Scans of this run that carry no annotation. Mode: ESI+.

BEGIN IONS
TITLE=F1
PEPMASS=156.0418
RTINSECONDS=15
68.050 8
81.043 3
95.060 100
96.066 11
109.076 60
110.083 23
111.089 6
112.037 3
136.932 3
137.070 12
139.087 3
END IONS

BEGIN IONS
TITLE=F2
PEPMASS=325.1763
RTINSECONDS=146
107.060 8
149.017 5
189.102 15
207.113 100
208.116 11
223.056 7
263.133 6
279.069 5
280.159 7
323.108 5
323.170 5
325.175 58
END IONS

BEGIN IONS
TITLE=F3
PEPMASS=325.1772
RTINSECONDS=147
93.071 4
101.060 5
107.059 9
108.044 6
118.070 6
123.043 4
123.080 4
136.076 8
139.007 4
156.073 4
189.069 4
189.101 20
207.113 100
211.068 6
225.120 6
280.162 7
281.173 4
323.186 5
325.174 45
END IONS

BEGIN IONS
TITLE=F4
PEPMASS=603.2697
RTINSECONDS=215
227.060 23
245.070 38
246.074 5
263.081 53
264.085 6
415.164 100
416.169 19
417.167 4
433.176 5
END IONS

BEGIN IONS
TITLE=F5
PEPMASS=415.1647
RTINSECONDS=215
171.034 7
189.045 4
209.050 21
227.059 62
228.063 7
245.070 100
246.074 14
263.081 73
264.084 8
265.089 4
281.091 8
415.162 9
END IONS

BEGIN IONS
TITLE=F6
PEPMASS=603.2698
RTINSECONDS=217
227.060 27
245.070 45
246.072 6
263.081 63
264.086 6
281.094 7
415.165 100
416.168 18
417.172 4
419.161 5
433.170 6
END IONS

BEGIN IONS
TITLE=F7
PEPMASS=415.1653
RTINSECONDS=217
123.080 3
136.074 3
137.061 4
142.090 5
142.123 3
145.061 3
148.113 3
149.096 4
159.079 3
165.052 3
168.063 4
181.087 3
183.030 3
197.087 4
209.050 24
209.083 4
210.055 4
227.059 69
228.059 4
245.070 100
246.076 9
247.074 3
263.080 87
264.083 11
274.102 3
281.093 6
287.161 4
395.083 3
398.252 3
412.272 4
413.173 4
413.261 9
415.168 12
END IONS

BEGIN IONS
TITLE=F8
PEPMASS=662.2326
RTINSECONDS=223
249.092 3
267.103 22
268.106 4
295.098 100
296.101 20
313.108 11
END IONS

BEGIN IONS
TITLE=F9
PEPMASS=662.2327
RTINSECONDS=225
253.087 5
267.103 21
268.107 4
285.116 3
295.097 100
296.100 21
313.108 12
END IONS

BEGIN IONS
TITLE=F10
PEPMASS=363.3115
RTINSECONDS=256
81.072 100
91.052 26
93.071 53
95.085 89
105.072 83
107.087 62
109.100 54
117.069 27
121.065 26
121.101 35
123.081 46
123.117 88
131.085 39
133.066 26
133.105 33
135.080 28
135.117 50
137.132 28
143.085 52
145.103 40
149.095 68
149.132 64
153.091 30
153.129 39
159.081 29
161.097 38
161.133 27
163.149 35
165.092 30
220.096 31
237.143 35
274.181 26
291.197 58
344.229 32
346.234 37
349.205 34
END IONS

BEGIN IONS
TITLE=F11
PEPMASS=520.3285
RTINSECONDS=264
91.052 3
105.071 3
123.083 3
137.023 3
145.102 3
156.076 4
165.092 3
173.132 3
195.082 3
195.114 3
197.085 3
215.134 3
221.121 3
223.107 3
228.123 4
235.116 3
271.068 3
279.150 3
291.118 3
323.145 4
355.085 3
402.268 5
420.273 5
477.116 5
517.277 5
517.324 4
518.307 9
520.329 100
END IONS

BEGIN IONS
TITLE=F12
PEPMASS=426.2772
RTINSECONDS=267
118.085 7
122.097 6
126.090 7
134.097 3
144.102 6
198.151 3
242.176 4
272.153 12
300.186 15
301.193 100
302.195 30
303.172 4
312.219 4
426.276 64
END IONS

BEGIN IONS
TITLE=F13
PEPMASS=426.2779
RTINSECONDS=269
95.084 4
101.058 6
107.084 4
109.066 6
118.085 7
122.098 9
126.094 10
133.101 6
137.099 3
140.069 6
144.102 23
146.028 4
147.116 5
152.107 4
156.101 4
159.121 4
186.104 4
198.115 3
205.124 4
228.161 5
236.169 3
237.112 8
242.177 6
267.113 3
268.136 3
272.156 9
287.114 3
300.184 7
301.194 100
302.197 18
316.201 4
365.148 3
407.231 4
408.273 5
410.292 4
426.274 47
END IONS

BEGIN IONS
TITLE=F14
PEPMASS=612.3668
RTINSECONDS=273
126.091 4
180.106 4
303.135 3
325.164 3
341.151 3
351.214 11
353.231 4
367.178 3
484.280 5
487.283 100
488.285 29
489.289 7
609.386 4
610.366 3
612.366 71
END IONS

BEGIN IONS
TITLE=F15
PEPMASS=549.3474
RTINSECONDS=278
299.178 50
300.185 100
301.189 24
302.190 3
424.263 11
425.270 19
426.273 9
547.354 3
549.345 30
END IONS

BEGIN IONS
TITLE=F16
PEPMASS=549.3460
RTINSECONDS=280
84.082 8
126.092 5
299.177 48
300.186 100
301.187 28
319.147 4
325.111 4
382.241 5
424.264 13
425.268 25
426.280 9
427.280 3
501.340 4
546.356 3
547.293 5
547.351 10
549.346 30
END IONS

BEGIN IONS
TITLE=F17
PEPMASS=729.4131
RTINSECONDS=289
269.108 13
287.118 16
305.129 50
306.133 8
323.140 5
499.261 100
500.263 27
501.265 5
517.272 4
END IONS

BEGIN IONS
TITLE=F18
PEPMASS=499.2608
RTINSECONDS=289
231.092 4
251.098 7
269.109 47
270.113 4
287.118 75
288.122 10
305.129 100
306.133 16
307.132 4
323.137 10
386.274 5
404.282 4
497.274 3
499.267 9
END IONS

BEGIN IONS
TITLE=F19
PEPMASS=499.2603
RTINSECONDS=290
123.043 3
133.100 3
149.095 3
163.076 3
221.080 3
251.096 8
257.104 4
269.108 34
270.112 5
280.185 4
287.120 59
288.124 4
305.129 100
306.132 9
323.141 6
386.275 4
404.281 8
497.255 3
497.302 5
499.266 13
END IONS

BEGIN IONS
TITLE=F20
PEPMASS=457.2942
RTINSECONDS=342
76.040 7
81.071 9
84.046 13
95.086 11
109.102 22
119.086 13
121.065 12
121.102 14
123.041 14
123.118 17
125.133 9
130.051 62
133.102 13
135.117 8
137.059 8
137.096 10
137.134 9
141.067 13
142.051 100
143.054 6
159.078 17
173.135 7
175.149 7
187.074 28
187.147 8
188.057 35
189.060 7
191.071 7
201.126 6
205.084 72
206.081 9
217.198 12
235.208 15
253.216 7
455.320 8
457.297 8
END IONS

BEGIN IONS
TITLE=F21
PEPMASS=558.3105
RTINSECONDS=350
86.061 6
95.087 6
107.085 8
121.103 7
123.044 7
125.020 11
131.086 13
135.114 7
137.059 8
139.074 6
140.073 17
149.134 9
158.083 34
176.092 19
177.093 7
193.125 6
197.081 6
209.125 8
220.039 6
223.097 6
237.111 12
245.149 6
276.068 7
285.246 100
294.074 9
295.157 7
357.206 6
486.270 6
495.245 8
504.278 15
537.252 10
555.261 9
555.382 9
556.286 9
END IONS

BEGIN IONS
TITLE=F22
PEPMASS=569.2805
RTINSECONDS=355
121.101 2
122.062 4
123.042 4
158.085 2
181.084 2
193.086 3
195.103 2
197.083 3
203.104 2
209.077 2
220.033 2
229.133 2
237.112 6
249.104 2
250.051 2
251.129 3
265.100 2
295.158 4
297.242 3
299.262 7
488.294 2
489.298 2
499.249 2
523.243 2
541.263 2
553.237 2
566.376 2
567.263 16
567.322 3
567.367 3
569.281 100
END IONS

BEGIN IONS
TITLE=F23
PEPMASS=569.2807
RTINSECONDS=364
93.071 2
95.087 3
119.086 2
123.044 4
137.061 2
140.071 2
147.120 2
158.084 7
193.082 3
207.101 2
209.077 2
247.092 2
251.127 2
271.152 2
294.081 2
299.262 8
315.199 2
357.169 2
383.188 5
396.134 2
432.196 2
465.233 2
469.267 2
481.225 2
508.251 3
509.260 6
510.264 3
541.274 3
551.270 3
567.262 4
567.376 3
569.280 100
END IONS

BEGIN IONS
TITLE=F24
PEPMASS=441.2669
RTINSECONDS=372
83.086 5
85.102 7
98.985 49
121.061 5
123.081 4
133.100 3
155.012 100
159.118 3
161.130 3
173.021 11
177.090 5
179.107 3
223.094 4
229.050 4
237.112 5
268.265 6
299.263 17
309.133 4
380.253 3
383.183 6
END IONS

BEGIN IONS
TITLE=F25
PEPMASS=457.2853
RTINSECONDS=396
93.074 5
95.086 5
97.068 3
98.985 35
105.071 5
109.103 7
116.996 3
121.103 3
123.047 5
133.104 6
135.118 5
155.012 100
156.012 6
159.118 4
173.027 7
175.149 3
181.086 6
187.148 6
191.069 4
197.077 4
201.167 4
203.178 6
223.099 4
457.283 22
END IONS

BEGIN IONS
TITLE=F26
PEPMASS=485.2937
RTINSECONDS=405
85.104 3
95.086 3
98.985 6
135.118 4
155.013 14
173.020 5
181.088 5
195.101 4
237.109 3
239.240 8
247.057 3
311.261 3
313.278 100
314.280 24
371.165 3
419.184 6
437.187 5
483.326 3
END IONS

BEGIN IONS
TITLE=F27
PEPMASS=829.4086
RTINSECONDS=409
97.069 3
123.040 4
147.117 3
149.100 3
177.113 4
181.085 3
195.067 3
353.196 3
367.220 3
397.207 3
728.485 4
826.475 3
829.406 100
END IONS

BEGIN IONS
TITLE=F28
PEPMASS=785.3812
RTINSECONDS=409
177.116 5
193.091 5
215.142 6
224.135 5
237.116 5
255.125 6
265.113 6
749.465 6
749.956 6
783.342 5
783.435 5
783.504 6
785.381 100
END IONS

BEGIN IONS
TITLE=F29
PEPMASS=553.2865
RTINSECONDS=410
123.044 2
185.084 2
311.151 2
311.181 2
422.253 3
449.241 2
453.269 3
479.245 2
480.248 2
481.303 2
492.222 2
495.279 3
507.318 2
520.252 3
521.261 7
522.272 5
523.279 17
524.280 8
525.290 5
526.299 3
535.276 2
551.271 59
551.372 5
551.661 3
553.287 100
END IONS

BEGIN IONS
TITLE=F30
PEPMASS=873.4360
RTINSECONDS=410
133.089 4
177.112 3
255.123 4
317.175 4
772.509 5
773.537 4
774.496 3
837.499 4
838.002 5
870.558 3
873.437 100
END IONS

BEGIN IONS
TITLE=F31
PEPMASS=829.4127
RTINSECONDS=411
133.088 6
153.055 5
177.113 5
198.084 5
291.233 5
357.222 5
441.219 5
455.225 5
610.690 5
801.408 5
826.482 6
829.409 100
END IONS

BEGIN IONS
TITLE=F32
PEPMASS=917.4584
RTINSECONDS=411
499.247 4
915.593 4
917.466 100
END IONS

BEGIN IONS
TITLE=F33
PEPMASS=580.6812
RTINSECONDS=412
89.059 6
109.064 7
121.064 8
133.086 12
137.060 5
146.095 5
147.085 6
161.135 5
163.110 6
177.115 10
209.083 5
223.097 6
237.110 5
239.131 5
407.209 7
451.234 7
452.235 6
507.285 7
525.244 7
529.321 16
529.821 7
537.803 5
539.278 7
551.331 14
551.658 9
551.987 5
552.315 5
577.282 6
577.782 6
579.005 10
580.676 100
END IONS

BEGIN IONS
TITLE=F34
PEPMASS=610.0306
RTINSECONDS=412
89.061 6
121.066 5
133.086 6
137.062 4
144.078 9
177.112 6
188.106 4
251.128 5
253.109 7
277.093 4
293.134 5
309.137 5
311.151 7
407.211 6
478.236 5
552.270 5
566.015 6
566.323 4
567.262 8
569.299 8
573.346 22
573.855 6
574.351 5
580.684 5
581.016 8
581.357 5
607.410 8
608.355 4
608.425 6
610.028 100
END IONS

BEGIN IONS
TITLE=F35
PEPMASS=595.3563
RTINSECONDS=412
89.061 6
117.093 4
123.043 4
133.088 4
137.060 5
166.091 4
177.117 5
203.118 4
221.145 4
247.210 3
251.134 4
279.123 4
319.232 4
353.196 4
363.187 5
388.208 4
407.214 7
451.238 10
537.261 3
539.287 4
551.340 5
551.825 5
552.337 6
566.002 9
566.340 13
567.255 4
593.345 8
593.693 4
595.356 100
END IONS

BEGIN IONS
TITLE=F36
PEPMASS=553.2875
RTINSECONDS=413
89.063 1
121.067 2
124.080 1
421.245 1
423.257 1
435.228 2
449.236 2
450.245 1
451.235 1
452.254 1
453.261 1
454.259 1
465.232 4
466.205 1
466.241 1
479.258 1
480.256 1
481.304 1
493.256 1
495.280 3
496.287 2
507.241 1
507.810 1
521.262 1
522.269 4
523.278 23
524.205 1
524.278 6
525.291 8
526.288 3
535.279 3
536.276 1
551.274 9
551.327 8
551.661 7
553.286 100
END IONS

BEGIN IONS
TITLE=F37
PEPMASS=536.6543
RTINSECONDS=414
85.103 8
89.061 12
121.067 13
133.089 20
153.082 7
163.118 6
193.087 17
199.099 9
237.115 11
247.208 7
309.175 6
363.193 6
419.226 6
427.155 6
451.235 16
452.245 8
495.259 9
534.648 33
536.649 100
END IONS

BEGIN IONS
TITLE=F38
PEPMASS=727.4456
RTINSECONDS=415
87.044 1
89.062 3
121.065 1
123.043 2
131.074 1
133.087 3
134.091 1
146.095 1
147.082 1
166.091 1
177.115 2
209.077 1
209.124 1
218.125 1
221.136 1
237.113 1
247.207 2
265.107 1
291.233 2
311.154 1
363.188 1
407.204 1
408.210 1
451.232 1
493.271 1
595.334 1
683.416 1
683.940 2
684.392 1
724.425 1
724.535 1
724.962 1
725.359 1
725.438 1
725.535 1
727.444 100
END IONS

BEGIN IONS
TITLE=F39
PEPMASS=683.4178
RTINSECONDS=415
89.063 1
102.069 1
109.102 1
117.094 1
121.066 1
123.042 1
133.088 6
135.082 1
146.096 1
149.097 1
155.101 1
165.055 1
165.090 1
177.113 3
199.100 1
237.115 1
247.146 1
247.206 2
248.212 1
267.128 1
291.233 1
323.144 1
371.168 1
373.197 1
389.266 1
451.237 1
495.262 1
639.390 1
639.900 1
640.367 1
640.866 1
680.417 1
680.490 1
680.916 1
681.404 1
683.417 100
END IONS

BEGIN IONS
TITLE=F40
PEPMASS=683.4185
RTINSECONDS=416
89.062 2
102.070 1
109.067 1
121.066 1
123.044 1
124.081 1
133.088 4
144.076 1
147.082 1
165.092 2
166.094 1
177.115 2
209.082 1
247.207 2
248.210 1
291.161 1
291.236 2
295.154 1
323.150 1
329.169 1
363.185 1
375.194 1
407.204 2
408.208 1
451.231 2
452.232 1
495.261 1
639.383 2
639.885 2
640.385 2
646.347 1
680.404 1
680.915 1
681.404 1
681.464 1
683.417 100
END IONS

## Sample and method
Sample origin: Ceratotherium simum simum
Mass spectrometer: maXis
Preparation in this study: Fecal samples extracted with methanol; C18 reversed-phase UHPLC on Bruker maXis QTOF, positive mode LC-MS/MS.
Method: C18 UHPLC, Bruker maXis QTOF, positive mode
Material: feces
Extract: methanol
Title: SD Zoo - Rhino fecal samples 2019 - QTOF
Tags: rhino, transition, fecal metabolome
MassIVE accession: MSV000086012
